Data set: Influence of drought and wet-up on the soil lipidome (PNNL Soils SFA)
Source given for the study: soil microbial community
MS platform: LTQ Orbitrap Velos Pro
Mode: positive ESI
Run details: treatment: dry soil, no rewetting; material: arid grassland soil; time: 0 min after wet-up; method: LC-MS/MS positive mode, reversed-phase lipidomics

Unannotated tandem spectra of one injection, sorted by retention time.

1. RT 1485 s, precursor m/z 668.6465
649.774:100.0
668.650:76.6
650.693:53.4
631.781:34.1
282.349:33.0
283.326:32.0
265.330:17.3
632.783:14.5
301.359:14.5
385.472:12.5
427.504:10.7
619.732:10.7
384.468:8.1
426.496:5.9
620.775:4.5
284.336:4.3
428.492:2.3
302.360:2.3

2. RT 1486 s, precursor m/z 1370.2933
1352.046:100.0
1353.166:57.8
774.774:42.3
596.191:34.2
1335.256:16.9
422.094:15.4
1311.889:13.6
1334.298:13.5
1195.948:12.2
823.463:11.4
821.603:11.1
840.344:10.3
758.748:9.8
962.876:9.7
547.590:9.6
1091.518:8.7
1276.029:8.6
1315.282:8.4

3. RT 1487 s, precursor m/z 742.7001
724.712:100.0
723.769:38.6
725.638:25.4
684.751:21.4
706.676:9.9
707.802:6.3
486.443:5.0
442.494:4.4
705.682:4.1
679.703:4.0
429.491:3.7
682.691:3.5
697.773:3.4
685.690:3.4
674.459:3.1
683.692:3.0
487.653:2.9
696.759:2.8

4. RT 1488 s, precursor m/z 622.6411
622.650:100.0
267.267:60.8
323.330:54.9
312.325:4.5
295.299:3.8
356.387:1.4
300.326:1.3
95.085:1.3
604.586:1.2

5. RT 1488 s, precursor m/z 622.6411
323.348:100.0
267.264:80.6
604.702:36.9
356.437:10.4
300.299:7.3
295.283:4.4
312.351:3.9

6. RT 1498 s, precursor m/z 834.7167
816.851:100.0
817.758:19.2
563.519:15.0
547.525:7.7
799.816:7.7
569.515:6.8
798.975:6.7
545.508:4.7
567.623:2.7

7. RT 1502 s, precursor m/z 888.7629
871.739:100.0
870.772:92.9
595.513:36.3
610.255:19.7
853.781:14.4
591.483:10.7
852.851:9.6
593.549:9.0
337.286:8.2
538.200:8.2
830.794:7.3
568.494:6.5
611.364:6.1
259.101:5.3
592.518:5.2
589.481:4.5
609.346:4.4
569.461:4.0

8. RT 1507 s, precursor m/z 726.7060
708.746:100.0
726.705:50.6
707.779:47.2
668.685:18.9
709.650:9.6
690.736:7.1
670.678:5.3
689.788:4.8
666.768:2.3
706.933:2.3
669.795:2.3
665.906:2.1
694.687:2.0
691.609:2.0

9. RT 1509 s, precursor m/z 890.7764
873.784:100.0
872.852:88.3
597.551:30.9
596.544:30.0
855.898:26.2
595.558:16.4
854.811:7.9
594.646:7.4
598.567:6.7
599.640:6.4
593.554:5.3
612.310:4.8
259.186:4.0
573.601:3.8
749.826:3.7
338.367:3.7
260.146:3.7
337.290:3.3

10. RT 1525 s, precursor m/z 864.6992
847.008:100.0
847.779:98.4
599.554:41.3
598.559:31.6
597.564:13.2
567.496:11.0
544.499:9.7
569.538:9.5
545.557:9.1
568.525:8.8
829.793:8.4
832.898:8.0
845.954:7.1
566.542:6.4
828.775:6.0
591.508:5.8
571.523:5.2
601.562:4.1

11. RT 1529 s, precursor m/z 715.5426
696.717:100.0
697.690:83.2
227.059:11.0
529.570:10.6
541.526:8.1
678.808:7.6
591.455:6.9
633.576:6.6
225.022:6.3
679.781:6.1
187.102:5.9
659.578:5.6
698.561:5.5
565.527:4.5
579.481:4.5
523.358:4.4
537.418:3.6
605.538:3.6

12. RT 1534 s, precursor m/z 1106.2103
553.610:100.0
554.613:51.2
552.606:50.1
296.330:3.8

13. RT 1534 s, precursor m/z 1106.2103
553.668:100.0
552.777:57.8
554.591:52.1

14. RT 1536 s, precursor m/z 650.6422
340.357:100.0
650.637:68.6
323.330:46.1
295.299:44.0
632.632:17.0
284.294:9.5
322.346:8.9
266.284:7.0
384.383:5.2
267.268:4.0
351.361:3.8
95.085:3.2
109.101:2.3
298.274:2.1

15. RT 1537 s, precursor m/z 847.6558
829.838:100.0
829.033:14.5
830.711:9.0
689.588:8.4
811.874:7.4
581.452:5.1
635.488:4.0
819.753:2.9
647.530:2.2
691.676:2.1
593.555:2.1
649.550:2.0
820.784:2.0

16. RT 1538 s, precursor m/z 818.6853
800.784:100.0
786.768:62.9
326.341:38.5
768.756:24.9
344.351:14.9
294.314:9.2
475.447:5.1
109.101:5.1
95.085:4.8
123.117:3.3
184.073:2.9
97.101:2.5
137.132:2.1
264.267:2.0

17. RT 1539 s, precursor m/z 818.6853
800.863:100.0
786.879:27.8
801.848:2.7

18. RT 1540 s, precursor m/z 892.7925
875.782:100.0
597.573:30.7
874.946:30.7
596.600:24.2
598.597:16.0
599.598:15.8
595.591:12.7
857.782:8.4
594.569:6.3
601.581:4.7
600.587:4.1
874.074:4.1
857.040:3.5
876.468:3.0
593.608:2.1
861.008:2.0

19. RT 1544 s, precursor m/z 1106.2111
553.610:100.0
552.607:52.8
554.613:52.6
296.331:3.6
297.334:2.6

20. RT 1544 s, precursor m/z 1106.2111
553.624:100.0
552.701:52.8
554.625:50.5

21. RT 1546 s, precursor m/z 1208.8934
1190.979:100.0
719.472:55.2
240.149:54.6
953.288:53.8
609.625:51.5
478.298:51.3
386.215:49.5
482.566:46.3
266.890:44.9
501.802:43.8

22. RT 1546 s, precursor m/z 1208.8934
1191.040:100.0
835.872:63.6
853.799:24.1
1173.023:13.0
664.650:11.7
1190.086:11.1
1192.044:8.5
1151.012:7.0
1181.016:5.5
1177.759:5.0
792.647:4.9
1176.870:4.6
1010.961:4.4
1174.019:4.1
847.632:3.9
740.823:3.7
707.073:3.5
1053.929:3.3

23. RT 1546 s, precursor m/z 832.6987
814.811:100.0
815.696:8.0
796.799:5.0
576.561:4.3
397.318:3.8
575.507:2.6
800.870:2.4
550.487:2.3
578.610:2.3

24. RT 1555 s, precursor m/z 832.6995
814.804:100.0
296.330:55.1
312.326:25.8
123.117:19.9
796.794:19.2
553.278:16.5
554.289:15.9
184.072:15.8
242.247:15.1
504.021:13.7
223.142:13.1
330.336:12.9
827.058:12.0
815.454:11.6
497.799:11.2
603.619:10.9
258.796:10.9
450.366:10.8

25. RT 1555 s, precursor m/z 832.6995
814.866:100.0
815.889:8.0
397.368:6.4
796.903:4.8
554.343:4.1
553.215:2.9
548.643:2.7
818.905:2.6
800.885:2.6
566.467:2.3

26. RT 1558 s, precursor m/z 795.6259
777.758:100.0
197.052:71.4
763.698:37.4
599.619:19.6
764.700:15.7
713.571:13.9
585.650:10.9
699.645:10.8
645.614:10.3
759.710:10.1
611.686:9.8
739.780:9.5
543.547:9.3
671.722:7.9
685.673:7.8
577.555:7.3
237.023:7.2
603.618:6.5

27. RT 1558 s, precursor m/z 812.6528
535.269:100.0
534.261:37.8
794.705:8.9
533.251:5.7
776.688:5.0
547.477:3.0
310.274:2.5
414.352:2.1

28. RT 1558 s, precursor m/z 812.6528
535.308:100.0
534.411:14.8
794.823:4.5

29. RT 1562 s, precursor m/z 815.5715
536.304:100.0
537.289:81.8
798.754:49.6
535.316:38.4
548.595:23.7
544.487:21.2
797.928:13.2
547.522:12.4
543.499:10.8
780.721:6.8
534.319:4.0
546.509:3.6
520.565:3.3
496.480:2.6
519.623:2.5
545.538:2.3
549.515:2.2
797.208:2.2

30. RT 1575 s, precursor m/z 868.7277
851.739:100.0
573.524:17.4
572.523:16.5
569.506:13.2
571.528:12.4
850.764:12.0
568.505:10.3
833.736:8.1
601.543:7.9
600.544:6.2
570.523:5.8
597.531:5.0
599.553:5.0
575.530:4.1
574.563:3.9
548.590:3.8
549.545:3.8
596.512:3.5

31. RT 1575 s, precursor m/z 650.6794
323.334:100.0
295.289:70.6
356.396:13.8
618.687:12.8
328.358:12.4
351.383:8.4
632.668:7.5
267.286:4.5
295.927:2.6
633.605:2.1

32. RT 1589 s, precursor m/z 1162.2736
581.641:100.0
582.644:52.4
580.638:51.7

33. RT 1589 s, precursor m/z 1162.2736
581.668:100.0
580.723:51.7
582.632:51.0

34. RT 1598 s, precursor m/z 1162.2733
581.641:100.0
580.638:50.2
582.644:49.9

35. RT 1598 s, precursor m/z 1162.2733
581.707:100.0
580.750:55.2
582.687:49.1

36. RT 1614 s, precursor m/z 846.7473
575.571:100.0
829.809:92.5
574.578:82.5
549.543:37.3
548.512:36.2
828.824:26.4
573.519:24.0
547.533:12.4
811.807:8.9
580.465:4.1
576.587:3.8
577.502:2.5
579.526:2.3
546.533:2.2

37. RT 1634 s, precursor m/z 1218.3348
609.671:100.0
610.675:50.7
608.669:48.9
591.660:2.1

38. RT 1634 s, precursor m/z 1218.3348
609.729:100.0
608.779:48.7
610.692:47.4

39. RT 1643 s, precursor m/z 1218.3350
609.672:100.0
610.675:49.9
608.669:48.7

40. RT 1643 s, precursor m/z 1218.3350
609.737:100.0
608.743:52.6
610.713:49.2

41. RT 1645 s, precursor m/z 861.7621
843.823:100.0
844.801:88.5
576.538:63.8
575.554:33.5
562.485:32.0
590.647:31.7
563.565:20.4
561.570:17.4
825.908:17.2
577.555:14.7
564.578:14.2
589.599:13.4
603.612:13.2
574.722:11.4
565.600:10.9
573.553:8.5
605.511:8.3
843.154:8.1

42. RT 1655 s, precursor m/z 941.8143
923.884:100.0
909.826:20.7
924.929:12.4
881.691:12.2
905.919:9.6
854.911:7.5
882.902:5.7
883.890:5.4
686.632:5.3
885.822:3.7
687.686:3.2
663.265:3.0
917.056:3.0
701.871:2.9
895.900:2.8
840.775:2.8
872.707:2.5
640.776:2.5

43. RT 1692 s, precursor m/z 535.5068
279.195:100.0
467.298:78.8
281.221:48.5
261.289:45.4
517.537:45.2
225.195:29.7
135.109:28.8
123.152:25.7
293.221:21.6
137.153:21.1
297.321:20.6
177.112:19.3
237.229:19.1
121.084:18.1
205.144:17.6
295.237:15.9
219.210:14.7
465.504:14.3

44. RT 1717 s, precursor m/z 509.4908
267.220:100.0
283.301:72.2
211.174:61.4
141.067:51.4
249.226:42.5
123.115:41.2
491.432:40.6
111.084:36.7
109.017:33.7
125.105:30.5
137.156:28.9
127.142:24.6
243.181:20.1
225.197:18.8
169.152:18.8
207.209:17.2
153.082:14.6
183.122:13.7

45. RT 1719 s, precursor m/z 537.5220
267.205:100.0
211.123:77.7
311.303:74.9
123.094:52.5
519.412:51.1
239.219:47.6
249.208:38.2
281.082:35.3
141.050:35.2
137.079:34.9
520.207:31.1
127.139:30.8
183.149:29.2
125.105:23.3
295.304:20.3
151.066:19.9
179.132:19.7
193.190:18.7

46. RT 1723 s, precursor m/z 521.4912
279.172:100.0
261.178:51.2
283.319:26.3
295.172:24.4
123.127:23.3
503.468:22.9
135.083:21.7
109.108:21.5
177.170:17.6
163.076:17.2
293.345:16.8
137.070:16.1
149.166:16.1
237.243:11.9
179.173:11.7
151.177:9.8
265.252:9.8
205.224:9.7

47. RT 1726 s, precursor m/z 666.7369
647.949:100.0
648.955:14.1

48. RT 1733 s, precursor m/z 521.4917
279.332:100.0
261.273:37.7
225.241:33.3
503.482:26.0
293.241:21.6
265.222:21.6
267.227:18.4
295.289:18.4
237.189:17.7
123.076:16.6
137.075:15.1
149.069:14.9
283.286:14.4
249.266:13.4
121.136:13.1
163.164:12.0
135.161:11.5
219.151:10.8

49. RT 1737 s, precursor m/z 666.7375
666.739:100.0
353.397:11.5
352.393:7.6
648.729:6.0
647.725:5.8
354.400:3.2
357.391:1.4
356.388:0.9

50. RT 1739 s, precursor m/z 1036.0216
1018.067:100.0
961.998:43.9
1036.022:16.7
511.525:15.2
525.559:15.0
943.953:14.6
489.536:9.4
581.521:8.8
585.572:8.7
507.511:8.7
599.756:8.5
980.067:7.2
529.590:6.6
567.573:6.6
493.571:6.5
543.566:6.3
617.633:5.9
603.680:5.7

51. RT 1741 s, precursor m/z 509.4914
283.200:100.0
267.180:31.8
491.368:24.9
249.236:15.1
123.077:12.5
211.169:12.4
141.084:10.9
127.129:10.8
137.106:10.4
155.112:10.0
109.086:9.0
441.232:8.1
243.248:7.6
225.165:7.3
169.211:4.9
492.428:4.9
125.108:4.7
281.234:4.2

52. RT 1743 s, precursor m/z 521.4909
279.240:100.0
503.519:61.1
267.294:55.7
295.300:53.8
293.232:52.5
237.250:49.8
261.244:48.8
265.281:48.4
211.186:35.2
123.142:33.8
135.119:32.3
177.133:28.0
251.254:25.0
163.122:24.6
141.186:24.4
283.219:23.1
249.227:20.4
504.400:20.1

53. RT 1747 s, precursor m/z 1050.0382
1032.078:100.0
976.006:46.2
525.515:27.3
599.645:18.6
958.123:18.1
489.518:15.9
507.485:15.4
581.609:14.9
543.641:9.9
617.588:8.0
539.591:4.2
613.593:4.0
563.632:3.8
487.565:3.7
1014.097:3.7
595.616:3.7
631.636:3.6
994.177:3.4

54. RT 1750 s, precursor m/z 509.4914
283.214:100.0
267.283:83.6
249.273:42.4
123.063:34.4
141.138:32.4
127.082:32.0
155.122:29.2
211.117:26.6
109.072:23.7
111.142:22.0
165.069:20.0
137.086:18.1
243.155:15.5
179.136:12.6
491.343:11.7
183.187:10.5
125.134:9.8
151.030:9.4

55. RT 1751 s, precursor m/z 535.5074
467.261:100.0
279.284:96.3
265.212:62.3
517.442:49.7
293.339:46.0
261.188:36.9
296.227:31.9
297.283:28.1
123.035:19.2
225.235:18.9
135.107:18.1
275.231:18.0
121.122:17.5
267.260:16.4
519.144:15.8
149.079:14.8
237.088:12.8
309.224:12.0

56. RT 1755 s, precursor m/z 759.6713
701.690:100.0
683.651:41.8
665.640:30.2
741.830:4.4

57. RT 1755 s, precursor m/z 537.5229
267.177:100.0
311.240:68.0
249.109:60.2
211.104:56.5
520.164:48.2
519.482:45.0
281.167:39.5
154.977:36.6
123.042:31.4
136.959:27.8
469.387:27.7
141.081:22.9
127.096:22.7
225.143:21.6
239.302:19.4
183.168:19.0
151.108:16.1
518.716:15.9

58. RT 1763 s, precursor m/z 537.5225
519.459:100.0
267.288:81.4
520.239:81.4
311.293:61.7
249.276:26.5
183.226:24.8
123.133:24.5
211.104:23.9
504.170:21.7
469.268:21.4
224.982:21.1
155.171:20.7
137.035:20.1
297.357:20.0
179.115:20.0
271.290:18.3
263.239:16.2
521.107:14.2

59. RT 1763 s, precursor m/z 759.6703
701.647:100.0
683.646:40.6
665.624:30.5
741.813:3.6
702.406:2.8

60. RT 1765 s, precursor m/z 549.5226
481.371:100.0
279.236:74.5
531.500:53.8
261.229:27.1
135.140:21.1
311.212:20.7
321.375:19.5
413.394:19.1
225.246:17.3
293.325:17.3
323.329:13.0
532.536:11.8
121.130:10.3
137.134:10.0
149.106:9.9
357.246:9.9
513.433:9.3
123.053:9.1
